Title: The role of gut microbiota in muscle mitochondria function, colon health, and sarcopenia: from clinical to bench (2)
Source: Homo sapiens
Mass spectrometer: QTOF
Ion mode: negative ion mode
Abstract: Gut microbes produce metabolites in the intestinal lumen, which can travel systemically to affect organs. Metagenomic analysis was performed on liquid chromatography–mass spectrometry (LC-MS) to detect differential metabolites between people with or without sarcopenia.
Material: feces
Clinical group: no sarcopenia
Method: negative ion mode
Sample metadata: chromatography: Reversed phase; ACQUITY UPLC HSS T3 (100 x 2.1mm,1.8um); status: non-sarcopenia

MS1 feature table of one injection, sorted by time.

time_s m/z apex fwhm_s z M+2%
564 197.906 4.8e2 17 - -
565 114.949 4.5e2 54 - -
566 257.211 5.4e2 5 - -
566 612.892 2.7e2 3 - -
566 373.274 5.7e2 5 - -
568 243.196 3.9e2 3 - -
569 201.906 6.2e2 29 - -
569 114.990 2.9e2 3 - -
570 431.300 8.4e2 4 - -
570 407.256 4.7e2 3 - -
570 60.988 3.6e2 7 - -
571 119.947 3.4e2 7 - -
571 216.880 2.3e2 3 - -
572 211.170 9.4e2 4 - -
574 249.962 3.3e2 3 - -
575 359.221 3.0e2 2 - -
575 465.302 3.1e2 24 - -
577 398.326 1.0e3 3 - -
577 450.297 8.7e2 4 - -
577 461.321 5.0e2 2 - -
579 249.186 4.2e2 3 - -
579 331.203 3.9e2 5 - -
579 377.230 4.2e2 4 - -
579 138.019 3.5e2 9 - -
579 101.925 3.5e2 3 - -
580 770.861 3.6e2 95 - -
580 227.201 4.8e2 9 - -
580 249.962 2.9e2 8 - -
581 253.793 5.1e2 18 - -
583 114.989 2.7e2 8 - -
584 537.323 8.0e2 7 - -
584 515.206 6.2e2 5 - -
584 212.910 5.0e2 44 - -
584 488.374 4.0e2 2 - -
584 218.876 2.9e2 2 - -
584 199.850 5.2e2 3 - -
585 442.188 9.8e2 3 - -
585 463.180 9.4e2 5 1 -
585 217.854 8.5e2 2 - -
585 342.264 7.1e2 3 - -
585 445.169 5.2e2 2 - -
585 575.139 5.1e2 2 - -
585 457.292 4.7e2 6 - -
585 405.259 6.5e2 5 - -
585 82.954 2.9e2 8 - -
586 433.247 7.7e2 5 - -
586 461.269 5.6e2 5 - -
586 973.416 5.3e2 4 1 -
587 451.178 9.3e2 2 - -
587 727.548 8.0e2 2 - -
587 560.190 6.7e2 2 - -
587 60.988 3.8e2 13 - -
587 980.015 3.1e2 3 - -
588 59.015 9.0e2 3 - -
588 281.247 4.3e2 3 - -
588 201.906 3.1e2 2 - -
588 361.238 2.6e2 3 - -
589 248.902 3.0e2 3 - -
589 983.989 3.1e2 8 - -
590 97.931 9.1e2 12 - -
590 480.307 7.7e2 5 - -
590 380.279 5.8e2 4 - -
590 409.306 3.9e2 3 - -
590 113.926 3.3e2 8 - -
590 83.931 4.8e2 13 - -
590 460.099 4.5e2 5 - -
590 82.954 3.2e2 6 - -
591 599.524 1.2e3 3 - -
591 463.181 1.2e3 2 - -
591 357.216 1.0e3 6 - -
591 821.355 1.0e3 2 1 -
591 381.172 9.7e2 2 - -
591 476.276 7.7e2 5 - -
591 499.107 7.1e2 2 - -
591 439.175 6.8e2 5 - -
591 406.252 4.9e2 2 - -
591 162.913 4.6e2 10 - -
591 342.264 6.9e2 4 - -
591 484.161 5.9e2 3 - -
591 462.096 5.5e2 4 - -
591 442.189 5.1e2 3 - -
591 443.191 4.0e2 2 - -
592 138.890 9.8e2 9 - -
592 405.260 4.5e2 2 - -
593 234.819 1.0e3 6 - -
593 381.261 7.9e2 4 - -
594 446.326 5.6e2 3 - -
595 512.267 7.7e2 4 - -
595 359.217 4.1e2 8 - -
595 409.250 5.4e2 2 - -
595 612.893 3.1e2 10 - -
596 526.333 2.7e2 2 - -
596 375.289 7.9e2 9 - -
596 59.015 7.4e2 5 - -
596 141.016 3.8e2 11 - -
596 114.990 2.7e2 7 - -
597 411.272 7.7e2 4 - -
597 387.229 3.9e2 3 - -
598 201.906 6.1e2 33 - -
598 435.310 3.9e2 4 - -
